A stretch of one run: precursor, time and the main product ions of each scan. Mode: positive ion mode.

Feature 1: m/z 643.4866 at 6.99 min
{"data": [[147.0770,5.9],[150.1047,7.0],[195.0847,6.8],[226.9518,10.4],[237.9182,6.5],[288.9167,6.3],[317.1375,5.8],[320.2606,8.3],[321.2432,9.4],[322.2332,5.2],[329.1399,5.0],[332.2741,5.3],[340.1747,5.0],[343.2209,6.5],[344.2281,5.5],[344.8155,5.3],[345.2384,100.0],[346.2404,30.1],[349.1740,15.1],[349.2162,5.3],[349.2682,8.1],[356.9008,6.2],[359.2176,5.5],[389.2765,7.0],[395.1809,5.5],[424.8483,5.0],[430.9329,5.5],[432.1732,6.2],[511.1944,5.0],[595.3693,5.8],[607.0125,6.2],[625.1163,7.9],[639.4135,8.3],[640.4143,9.4]]}

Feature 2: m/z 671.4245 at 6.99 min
{"data": [[107.9642,6.9],[133.0665,6.9],[162.0546,6.8],[196.9740,7.6],[201.0139,6.6],[205.1176,6.5],[226.9539,17.5],[254.1965,7.2],[282.1104,6.1],[284.0827,6.3],[285.1034,7.9],[306.2944,5.5],[310.2114,6.0],[337.1458,6.5],[337.2116,6.8],[344.2429,7.6],[345.0484,6.8],[345.2382,100.0],[345.7956,6.0],[346.2451,25.2],[347.2443,8.3],[349.1777,21.4],[350.1721,7.9],[362.9306,6.5],[367.2810,6.0],[371.1587,7.2],[375.1994,9.9],[447.8993,5.7],[471.2178,7.2],[474.3075,6.8],[478.1903,6.8],[489.1765,5.8],[586.7327,5.7],[617.7983,6.5],[657.2712,6.3],[669.3575,6.0]]}

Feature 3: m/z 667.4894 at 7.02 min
{"data": [[213.0773,9.4],[218.9183,7.0],[226.9441,11.0],[250.8409,8.8],[284.9150,6.7],[292.9153,6.1],[322.1830,8.1],[343.1948,6.5],[345.2397,100.0],[346.1396,5.9],[346.2406,8.8],[348.2511,7.5],[349.1825,7.2],[349.3275,8.3],[367.2312,6.1],[367.2815,12.0],[368.2807,4.8],[381.2138,6.7],[387.2135,5.7],[400.9421,6.7],[453.1667,9.3],[461.0256,5.9],[495.1631,7.5],[568.2053,9.3],[587.2000,6.4],[590.1262,6.2],[608.9651,7.7],[664.4026,8.3],[665.3160,5.9],[665.4155,3.8],[665.4554,5.4]]}

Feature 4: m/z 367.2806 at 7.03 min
{"data": [[163.1483,5.5],[175.1489,4.7],[265.2388,4.7],[287.3195,5.8],[290.2137,4.3],[293.2441,4.4],[297.1809,6.0],[309.1712,4.9],[309.2051,11.7],[327.9313,4.3],[343.1802,5.4],[364.2929,5.9],[365.2769,7.3],[367.2825,100.0]]}

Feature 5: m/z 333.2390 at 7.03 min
{"data": [[161.1286,5.3],[171.1187,5.0],[215.1479,7.2],[222.9534,5.8],[240.0626,5.6],[246.1508,5.8],[265.1026,5.3],[271.2067,6.0],[274.9560,5.6],[276.2412,5.6],[287.1468,5.3],[287.1940,6.4],[289.1772,7.6],[291.9930,5.7],[296.2595,4.8],[308.8983,5.7],[316.1388,6.8],[331.1250,6.6],[331.2216,15.6],[331.2629,6.4],[333.2404,100.0]]}

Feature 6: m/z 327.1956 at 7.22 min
{"data": [[119.0807,7.6],[131.1199,9.7],[133.1032,6.7],[143.0314,9.0],[158.9582,8.5],[174.9934,8.8],[188.1725,8.1],[191.1793,9.5],[195.8999,11.3],[214.9961,7.9],[222.9028,7.2],[233.1502,8.6],[242.1082,8.8],[248.2566,7.2],[262.9424,7.2],[270.8658,6.3],[274.1512,9.0],[277.2144,8.5],[284.2906,7.7],[285.2812,14.9],[286.3111,14.0],[289.1161,7.9],[325.0471,6.8],[325.2040,4.5],[325.2768,6.3],[325.3322,8.3],[327.1949,100.0]]}

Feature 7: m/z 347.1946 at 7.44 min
{"data": [[147.1108,3.7],[161.1337,3.5],[190.1215,3.0],[215.1684,3.4],[288.1696,3.1],[289.1603,4.1],[301.2302,4.0],[318.8837,3.6],[344.2614,3.6],[345.1608,3.8],[345.2418,3.6],[347.1958,100.0]]}

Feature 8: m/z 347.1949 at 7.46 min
{"data": [[169.1200,4.5],[191.1822,3.4],[197.1360,3.4],[214.1653,3.7],[223.1555,4.3],[241.0813,3.3],[257.1336,3.5],[259.1129,5.5],[267.1871,5.9],[286.3009,3.3],[301.7727,3.5],[304.2358,4.4],[310.1903,4.3],[330.1913,4.3],[332.3394,4.6],[345.1768,3.3],[345.2295,6.4],[345.2567,4.3],[347.1965,100.0]]}

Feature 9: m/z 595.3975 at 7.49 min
{"data": [[109.1002,5.5],[135.0769,5.7],[158.7976,5.5],[165.0242,6.4],[175.1407,6.0],[189.0474,4.8],[195.1317,6.9],[251.1307,4.8],[268.0952,5.3],[275.1391,5.8],[293.2421,6.5],[298.9887,8.9],[301.2021,8.9],[312.2263,7.6],[316.1278,5.0],[316.7332,5.8],[317.1797,100.0],[317.9568,5.0],[318.1817,32.8],[319.1779,18.5],[321.1796,5.5],[323.1911,5.9],[325.8871,5.3],[335.1893,58.9],[336.1950,21.9],[337.1777,4.9],[337.1978,6.2],[339.2316,6.0],[349.2715,5.0],[353.1916,4.9],[456.7530,5.5],[459.1640,11.7],[462.3082,6.5],[492.3326,4.8],[519.2664,5.0],[593.4040,5.4]]}

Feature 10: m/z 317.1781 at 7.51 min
{"data": [[97.9665,7.7],[110.9730,8.3],[123.1169,12.7],[128.9887,8.1],[132.9976,7.5],[139.0015,7.7],[141.0315,10.5],[154.0609,10.3],[165.1653,10.7],[167.0377,8.5],[175.1409,9.3],[183.0750,8.3],[186.0573,16.6],[209.0842,17.0],[217.0847,7.9],[221.0809,10.5],[223.0900,7.9],[227.1091,8.3],[229.9522,9.7],[241.1152,7.9],[245.0995,9.5],[261.1157,7.1],[261.2379,6.9],[263.0973,7.3],[266.1210,8.7],[279.2300,12.1],[280.1414,7.9],[281.1517,7.9],[282.1771,7.3],[314.3507,9.7],[315.0814,6.3],[315.1114,5.3],[315.1505,15.8],[315.2281,13.3],[317.1781,100.0]]}

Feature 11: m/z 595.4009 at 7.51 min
{"data": [[137.1074,2.3],[147.0866,3.2],[153.0251,2.4],[216.1123,2.3],[219.0715,2.9],[221.1206,2.1],[253.1123,2.0],[258.1366,2.4],[267.1284,2.9],[286.0180,2.4],[286.3041,2.9],[293.1776,2.9],[301.2041,3.8],[302.1990,5.1],[303.1826,3.5],[313.7194,3.1],[314.0931,2.2],[315.0979,3.1],[315.2264,2.1],[317.1786,100.0],[317.3217,2.9],[317.9545,2.2],[318.1818,26.7],[319.1856,7.2],[321.1736,9.4],[322.1758,2.9],[323.1913,4.3],[335.1901,26.7],[336.1932,10.6],[336.2375,2.8],[337.1957,2.1],[353.2180,2.4],[405.4179,2.2],[459.3222,2.4],[549.2570,2.1],[561.3708,2.2]]}

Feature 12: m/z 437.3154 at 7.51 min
{"data": [[109.1051,9.9],[113.0625,7.1],[131.0857,6.6],[165.1295,5.6],[188.0606,5.7],[191.1436,6.8],[219.2100,6.2],[223.1799,6.2],[237.1849,9.2],[243.2119,5.3],[245.1556,7.4],[252.0970,7.3],[252.2076,6.6],[253.1503,5.6],[255.1428,6.2],[259.1577,5.9],[277.2144,5.2],[279.1288,6.2],[279.2306,28.4],[280.2340,5.9],[305.1772,6.8],[317.1781,100.0],[318.1819,22.8],[319.1786,5.3],[320.1820,5.9],[321.1719,7.5],[327.2648,5.9],[333.1488,6.0],[335.1879,37.9],[336.1933,7.8],[382.2715,6.6],[416.4274,7.4],[423.3193,6.7],[434.2910,8.6],[435.2960,10.1],[435.3273,5.5]]}

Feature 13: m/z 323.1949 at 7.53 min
{"data": [[109.0982,3.3],[160.1398,3.4],[163.1712,2.6],[223.1703,2.3],[228.1360,3.3],[229.1200,4.2],[237.0807,2.5],[258.8982,3.2],[277.1018,2.7],[279.2328,3.5],[310.7337,3.0],[321.1621,3.7],[321.2343,3.2],[321.2691,4.6],[323.1944,100.0]]}

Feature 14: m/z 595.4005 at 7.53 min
{"data": [[113.0604,3.4],[173.1266,3.4],[195.1430,3.4],[228.0608,3.2],[231.2094,4.1],[232.9801,4.1],[235.1358,3.3],[289.3362,3.4],[291.1603,3.5],[293.1435,3.9],[301.2052,11.3],[303.1917,4.2],[305.1424,4.1],[312.3074,3.3],[316.9389,4.1],[317.1778,100.0],[317.3275,4.5],[318.1827,23.7],[321.1650,7.2],[323.1911,3.8],[323.6851,3.1],[335.1888,41.6],[336.1897,13.9],[339.1782,2.9],[359.0922,4.9],[383.1397,4.1],[412.2588,3.6],[436.1208,3.6],[447.2969,3.5],[459.1729,3.2],[469.2755,3.4],[485.3848,3.2],[533.3119,4.1],[584.8442,4.6],[590.4986,4.1],[593.3694,3.5]]}

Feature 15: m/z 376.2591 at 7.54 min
{"data": [[107.0994,8.8],[157.0495,10.3],[166.0386,7.5],[207.0345,8.1],[207.9863,6.8],[217.9800,9.0],[222.7483,11.2],[224.0154,7.9],[235.1297,7.5],[239.0768,6.6],[263.1586,7.5],[276.0870,11.0],[282.0701,7.9],[283.1139,7.3],[289.1331,7.9],[294.1086,7.5],[296.0916,7.3],[301.2150,6.8],[303.0982,7.9],[310.2182,9.2],[313.0887,6.6],[314.0755,7.7],[317.1758,16.3],[319.0643,6.2],[321.1600,13.8],[323.9179,9.0],[328.1439,6.4],[330.1550,9.9],[332.1414,9.0],[335.1970,7.0],[340.2223,7.0],[350.1687,6.6],[357.2843,10.1],[358.1990,7.9],[374.1129,6.6],[376.2610,100.0]]}

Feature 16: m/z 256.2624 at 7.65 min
{"data": [[105.0763,6.6],[111.1178,5.6],[118.9766,5.6],[142.1139,5.6],[189.0803,5.5],[195.1711,5.9],[196.9155,7.6],[200.2078,4.8],[213.9218,7.7],[215.9224,5.8],[217.2082,5.5],[218.1948,7.4],[225.8630,5.4],[237.1883,4.8],[238.8125,5.1],[239.1448,6.2],[256.2637,100.0]]}

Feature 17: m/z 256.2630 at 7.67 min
{"data": [[102.0908,2.3],[116.1048,2.0],[131.0905,1.8],[134.0972,2.3],[146.9783,1.9],[173.1347,2.0],[179.1063,1.9],[185.1520,2.4],[193.0804,2.2],[194.0883,2.6],[194.1881,1.8],[198.1911,2.1],[208.1848,1.9],[208.2164,2.5],[212.1346,2.0],[213.0806,2.8],[216.1419,2.1],[219.1455,2.0],[219.2103,2.4],[240.2665,2.9],[243.0509,2.0],[245.0501,2.1],[256.2648,100.0]]}

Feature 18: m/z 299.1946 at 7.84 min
{"data": [[93.0691,6.6],[107.0457,5.9],[108.0943,5.4],[109.1085,6.1],[125.0901,6.3],[137.1376,5.8],[139.1117,7.2],[143.1213,5.3],[159.0886,6.8],[163.1431,5.1],[169.1404,5.1],[170.1540,6.1],[177.1172,8.4],[177.1773,4.9],[178.1642,5.9],[182.1577,6.3],[195.2096,4.9],[197.1916,5.5],[199.1415,6.1],[205.0175,6.2],[219.2144,6.5],[219.9825,4.9],[237.2168,3.8],[238.1205,5.5],[238.2237,3.6],[241.0779,6.3],[255.2348,4.7],[256.2573,5.4],[257.2471,4.9],[259.2824,5.7],[275.1602,5.4],[282.2838,5.0],[283.1773,10.0],[296.2968,5.1],[297.1848,6.1],[299.1945,100.0]]}

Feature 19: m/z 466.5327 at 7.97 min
{"data": [[226.9529,7.0],[242.2845,7.0],[243.2831,14.5],[249.1414,9.8],[253.1469,8.2],[330.2451,7.0],[342.0452,6.0],[347.2176,6.2],[398.2286,7.5],[402.2784,6.3],[442.1886,8.8],[463.2500,6.8],[463.3031,7.2],[463.7746,5.3],[466.5326,100.0]]}

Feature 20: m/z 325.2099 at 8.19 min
{"data": [[101.0558,8.4],[108.0947,12.1],[118.8465,8.8],[163.1486,6.8],[179.1516,11.3],[199.1365,9.0],[244.2284,7.2],[262.8106,7.6],[263.2431,9.2],[264.2354,7.8],[271.1711,8.0],[273.1772,7.8],[273.2628,11.1],[277.1090,9.4],[285.2780,5.9],[309.2382,7.8],[323.1929,12.5],[323.2234,8.4],[323.3278,7.0],[325.2134,100.0]]}

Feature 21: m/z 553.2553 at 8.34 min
{"data": [[145.1213,8.0],[250.1071,6.4],[278.1830,6.5],[320.2107,5.9],[330.2962,6.7],[331.1758,7.3],[337.2006,7.0],[340.3693,6.2],[349.2087,6.4],[360.8293,5.6],[371.2238,6.7],[387.2177,5.5],[399.2072,5.9],[419.1854,19.1],[433.0797,5.5],[473.2937,7.1],[483.3483,5.9],[499.2239,5.6],[499.3618,5.6],[549.2712,6.5],[550.2698,10.9],[551.3472,27.0],[551.6010,4.4],[553.2542,100.0]]}

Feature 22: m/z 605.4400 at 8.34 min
{"data": [[148.0441,3.7],[153.0892,3.2],[179.1247,3.7],[229.1231,3.3],[237.1881,3.5],[238.1515,3.7],[278.2095,4.1],[279.1897,2.9],[297.3190,2.8],[325.2112,100.0],[326.2162,21.4],[327.2155,3.7],[334.2032,2.8],[334.2323,2.9],[337.2021,3.0],[365.2280,3.0],[407.3100,3.4],[436.3495,3.0],[448.2657,3.2],[453.1584,2.8],[461.2737,4.5],[464.3264,2.9],[475.2962,2.8],[547.4070,2.9],[559.3029,2.8],[559.3991,11.8],[560.3964,4.0],[562.0267,3.3],[569.4112,3.2],[585.4751,3.6],[587.4318,4.6],[602.3560,2.9],[602.4149,9.0],[603.4113,9.1],[605.4317,15.1]]}

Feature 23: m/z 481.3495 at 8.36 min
{"data": [[117.0909,6.9],[155.1075,9.3],[171.1289,9.9],[283.1858,7.3],[325.2163,7.5],[325.9697,7.1],[345.1588,6.7],[349.2045,18.3],[351.1039,8.0],[359.0876,6.5],[366.2628,7.1],[383.2173,8.2],[419.2952,6.7],[429.3143,8.4],[436.3823,6.7],[439.3224,9.9],[441.3083,7.5],[479.2353,5.6],[479.2773,8.6],[479.2939,8.2],[481.3486,100.0]]}

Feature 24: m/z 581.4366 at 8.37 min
{"data": [[117.0909,5.9],[203.1411,6.2],[226.2220,6.2],[226.9573,6.6],[242.9231,6.2],[267.0436,7.1],[279.1660,7.1],[288.9264,6.9],[289.1531,7.6],[293.2048,6.9],[299.1883,6.2],[300.1909,7.9],[305.2395,6.4],[311.2178,7.6],[312.2333,8.6],[410.2969,7.4],[429.2360,5.9],[469.1716,7.1],[488.1463,6.4],[498.2099,7.1],[544.4484,7.4],[563.4155,9.1],[564.4373,7.1],[579.3559,5.7],[581.4377,100.0]]}

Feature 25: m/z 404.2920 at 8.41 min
{"data": [[93.0863,9.0],[105.0712,7.2],[120.0795,5.5],[122.0976,11.4],[123.1168,4.5],[131.0810,5.6],[133.0617,5.2],[133.1012,5.2],[135.1197,5.2],[149.0991,7.9],[177.1349,5.0],[189.1674,5.0],[193.1047,6.6],[197.1273,5.8],[201.1293,5.3],[204.1501,5.9],[211.0310,5.6],[257.0886,4.7],[283.2629,6.4],[285.2243,4.5],[311.1054,4.5],[323.0548,4.7],[330.9326,4.5],[333.9299,4.9],[335.2226,3.8],[336.2177,5.9],[359.1711,6.4],[360.3601,4.3],[360.8817,5.9],[364.2582,5.5],[366.2170,5.0],[370.1197,5.4],[374.1240,4.4],[401.2287,4.9],[402.3630,6.8],[404.2914,100.0]]}

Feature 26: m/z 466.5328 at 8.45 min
{"data": [[105.0661,6.1],[151.1477,4.3],[224.0991,5.3],[235.1019,3.9],[242.2869,4.0],[243.9358,4.6],[252.2110,5.5],[260.9359,5.7],[262.9195,10.7],[264.9181,5.0],[283.1745,5.0],[286.2876,5.5],[302.1291,5.0],[307.1380,4.6],[311.6785,5.5],[324.1869,5.1],[329.1183,4.8],[329.2375,5.1],[330.1300,6.5],[330.9120,3.9],[333.8724,4.6],[335.0262,5.2],[370.8790,5.3],[373.1399,4.6],[384.2160,4.3],[397.3124,5.6],[401.2614,4.6],[421.3116,6.0],[427.3503,7.1],[443.7267,5.0],[463.2802,4.6],[463.2949,5.5],[463.7822,4.7],[464.2666,4.8],[464.3091,8.4],[466.5341,100.0]]}

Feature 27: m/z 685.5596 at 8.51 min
{"data": [[164.0748,2.9],[185.0893,3.5],[200.1089,3.0],[217.1785,2.6],[226.9501,2.8],[234.1114,3.7],[273.0648,3.3],[302.1806,2.8],[315.1521,2.6],[321.2084,2.8],[345.2070,2.9],[351.2308,3.6],[353.1918,2.5],[353.9102,3.0],[354.2773,100.0],[354.4084,4.4],[355.2794,29.3],[356.2316,2.4],[356.2791,5.0],[357.1567,2.7],[392.2149,3.3],[424.8971,2.4],[427.2017,3.2],[429.3186,2.8],[530.1210,2.9],[543.3027,2.6],[607.4189,2.4],[683.4347,16.0]]}

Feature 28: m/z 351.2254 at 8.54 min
{"data": [[149.0189,33.3],[151.1083,34.8],[177.0925,28.3],[179.1804,37.7],[202.9738,43.5],[246.0661,26.1],[265.2190,25.4],[268.8354,34.8],[285.1265,26.8],[293.2046,26.8],[303.1117,31.2],[309.1917,30.4],[311.1335,31.9],[321.8827,26.8],[331.2984,25.4],[332.9996,36.2],[349.1832,100.0],[351.2257,94.9]]}

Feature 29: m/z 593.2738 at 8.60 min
{"data": [[120.9910,10.8],[133.0851,10.4],[158.9636,10.1],[199.0495,12.6],[201.0452,10.4],[303.2304,8.1],[311.1664,9.9],[369.1987,10.4],[405.1502,10.4],[418.2253,9.3],[425.1443,9.3],[430.2604,9.3],[433.2378,9.0],[434.2616,8.8],[439.3236,11.7],[461.2339,27.3],[473.2166,8.1],[478.2302,8.8],[505.3130,9.3],[517.2789,8.4],[520.2434,10.8],[525.3035,10.1],[533.2547,43.4],[534.2539,17.8],[535.2540,20.3],[536.2204,9.7],[547.2496,8.8],[547.2822,8.8],[548.2883,12.1],[562.2305,10.4],[562.8725,9.5],[563.2219,8.8],[589.3976,8.4],[590.4297,16.1],[591.5110,11.0],[593.2759,100.0]]}

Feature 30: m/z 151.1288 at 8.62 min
{"data": [[86.9336,14.0],[91.0564,15.1],[116.9746,10.1],[118.0620,12.9],[120.0821,17.9],[121.0848,13.4],[134.0956,54.1],[134.9162,16.0],[135.1042,100.0],[136.1072,25.2],[137.1143,16.0],[149.0189,10.1],[151.1315,63.6]]}

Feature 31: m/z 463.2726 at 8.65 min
{"data": [[151.0742,61.0],[159.0787,84.3],[165.1013,68.8],[173.1501,65.6],[177.1086,78.1],[192.9280,67.2],[199.0940,61.0],[249.1040,73.5],[286.1998,67.2],[330.2093,54.7],[380.2314,70.3],[393.2151,54.7],[407.2633,68.8],[415.1937,62.5],[427.3170,57.8],[459.3478,61.0],[460.7095,68.8],[461.1753,62.5],[461.3182,54.7],[461.3691,100.0]]}

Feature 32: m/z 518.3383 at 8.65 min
{"data": [[131.0698,23.9],[170.9287,27.1],[226.9471,27.1],[243.9480,32.3],[246.8539,15.5],[250.9197,23.2],[287.0286,25.2],[388.2678,23.2],[395.2242,28.4],[443.2904,29.0],[447.9075,29.7],[450.0033,30.3],[480.3486,25.8],[507.8429,34.8],[515.3949,75.5],[516.4098,20.6],[516.7438,25.2],[518.3434,100.0]]}

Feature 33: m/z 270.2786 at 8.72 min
{"data": [[107.0830,4.3],[129.9875,6.0],[135.0112,5.6],[137.1378,6.4],[156.9673,4.3],[159.0537,6.1],[224.1467,7.2],[245.9541,5.4],[251.1942,5.9],[270.2804,100.0]]}

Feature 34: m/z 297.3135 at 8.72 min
{"data": [[97.0996,6.6],[103.0767,3.8],[109.1045,4.3],[111.1166,14.4],[120.9755,3.1],[125.1317,12.0],[131.1086,3.4],[139.1474,3.0],[149.1325,4.0],[151.1501,3.3],[153.1661,3.5],[155.1794,7.1],[159.1381,3.3],[161.9254,4.0],[162.1357,3.2],[169.1886,3.5],[172.0390,3.0],[175.1146,3.3],[181.1949,3.3],[183.2124,3.9],[190.1764,3.0],[199.0885,3.1],[209.0412,4.3],[220.2131,3.3],[225.2863,3.8],[233.0622,4.0],[239.2353,13.2],[251.2793,3.4],[256.2791,3.2],[257.1209,3.1],[257.2472,100.0],[258.2544,14.8],[259.2494,4.9],[275.2553,8.4],[295.2233,3.3],[297.3142,5.4]]}

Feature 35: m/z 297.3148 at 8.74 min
{"data": [[53.9219,4.2],[97.0989,10.2],[103.0701,3.7],[109.1009,4.8],[109.1230,3.5],[111.1171,24.1],[112.1176,5.3],[113.1297,6.0],[115.1158,3.5],[125.1328,15.6],[127.1485,7.5],[129.1273,5.0],[137.1352,3.9],[139.1458,7.4],[141.1621,5.4],[142.1681,3.9],[153.1612,4.1],[155.1763,3.8],[157.1611,6.9],[167.1803,3.8],[168.1789,4.0],[171.1743,4.6],[175.0959,3.7],[181.1503,3.5],[181.1973,5.3],[191.8649,3.3],[197.2280,3.5],[221.2233,4.0],[227.2342,3.4],[239.2362,25.9],[240.2394,5.7],[257.2473,100.0],[258.2509,21.9],[275.2596,17.1],[276.2526,5.2],[297.3124,3.5]]}

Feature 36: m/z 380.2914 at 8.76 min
{"data": [[173.1106,1.4],[187.0900,2.3],[193.0687,1.3],[193.1102,1.6],[203.1750,1.4],[231.1092,1.5],[279.2191,1.5],[293.0886,1.9],[294.0605,1.5],[295.1943,3.5],[297.1983,1.9],[301.2105,8.3],[302.1422,1.9],[302.2321,1.8],[307.2838,1.4],[313.2056,2.9],[313.2890,1.6],[314.2091,2.6],[315.1023,1.3],[317.1936,1.4],[326.0342,1.6],[330.7334,1.5],[331.2173,2.5],[337.3065,12.6],[338.3107,9.2],[341.2431,1.4],[341.6770,1.4],[342.2328,1.8],[360.2527,1.5],[366.2588,1.4],[368.2993,1.5],[377.2098,1.8],[377.8633,1.4],[378.2975,1.2],[380.2931,100.0]]}

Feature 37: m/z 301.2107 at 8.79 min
{"data": [[112.1143,4.8],[131.1449,6.0],[161.1361,5.2],[170.8141,6.2],[177.1589,4.8],[223.2237,4.8],[230.1453,5.2],[240.2388,8.5],[257.2477,16.4],[258.2509,17.0],[259.1447,6.2],[259.2536,5.5],[265.1089,5.2],[267.8933,4.9],[272.1906,6.7],[275.2595,5.5],[276.2623,4.9],[293.9174,5.7],[297.2261,8.1],[299.1065,4.0],[299.1689,6.0],[299.2677,7.3],[301.2140,100.0]]}

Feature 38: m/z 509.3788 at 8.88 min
{"data": [[111.1133,3.9],[117.0693,5.9],[148.9896,3.7],[197.1579,3.2],[226.9467,3.6],[246.8564,3.7],[256.3040,3.8],[284.1894,3.9],[288.9160,3.3],[293.2009,3.2],[293.2282,5.1],[311.2166,13.1],[312.2436,4.1],[335.1346,3.1],[343.1906,3.3],[372.8007,3.8],[379.8039,3.3],[391.2886,3.8],[417.7355,3.2],[421.3225,3.2],[445.2258,3.3],[460.1791,4.0],[460.2090,3.2],[463.9052,4.6],[470.3833,4.5],[479.2910,3.1],[481.8170,3.3],[485.8094,3.2],[486.8056,3.2],[504.3229,3.5],[506.3854,3.2],[506.5690,3.5],[507.2170,3.8],[507.3248,11.9],[507.8016,3.9],[509.3809,100.0]]}

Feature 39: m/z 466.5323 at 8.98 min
{"data": [[123.1193,5.7],[147.1206,5.0],[149.0994,5.5],[155.1375,5.9],[198.0401,5.0],[226.9520,5.0],[240.2818,5.5],[242.7251,5.2],[256.0786,5.4],[263.1105,5.4],[271.8924,5.1],[279.2265,5.2],[282.3112,5.6],[302.7867,4.9],[317.1945,6.3],[328.2308,5.4],[329.2664,5.0],[332.9458,7.7],[337.1789,5.5],[370.1703,5.0],[380.8685,5.7],[399.4854,8.3],[406.1520,4.9],[409.2342,5.2],[424.1473,5.5],[431.3547,5.7],[444.2594,6.0],[444.9228,6.4],[446.3256,5.4],[463.2601,5.1],[463.3066,7.7],[463.4095,5.2],[463.7650,5.9],[464.3116,6.0],[464.7711,8.0],[466.5343,100.0]]}

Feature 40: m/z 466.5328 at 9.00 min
{"data": [[131.1609,8.3],[177.0874,9.2],[226.9561,8.3],[254.1043,8.5],[283.1775,9.2],[315.2192,9.4],[320.2282,7.5],[362.6915,8.3],[424.2410,8.8],[425.2993,7.9],[427.3457,12.0],[428.3666,8.5],[431.7882,8.3],[444.3049,8.5],[450.3395,9.4],[463.3018,7.5],[463.7793,12.2],[464.3475,8.8],[464.4204,8.3],[466.5369,100.0]]}

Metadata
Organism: Cyanobacteria
Mass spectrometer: maXis
Preparation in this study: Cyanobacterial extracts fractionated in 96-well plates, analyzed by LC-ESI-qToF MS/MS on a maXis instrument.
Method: LC-ESI-qToF MS/MS, maXis
Data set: Cyanobacteria
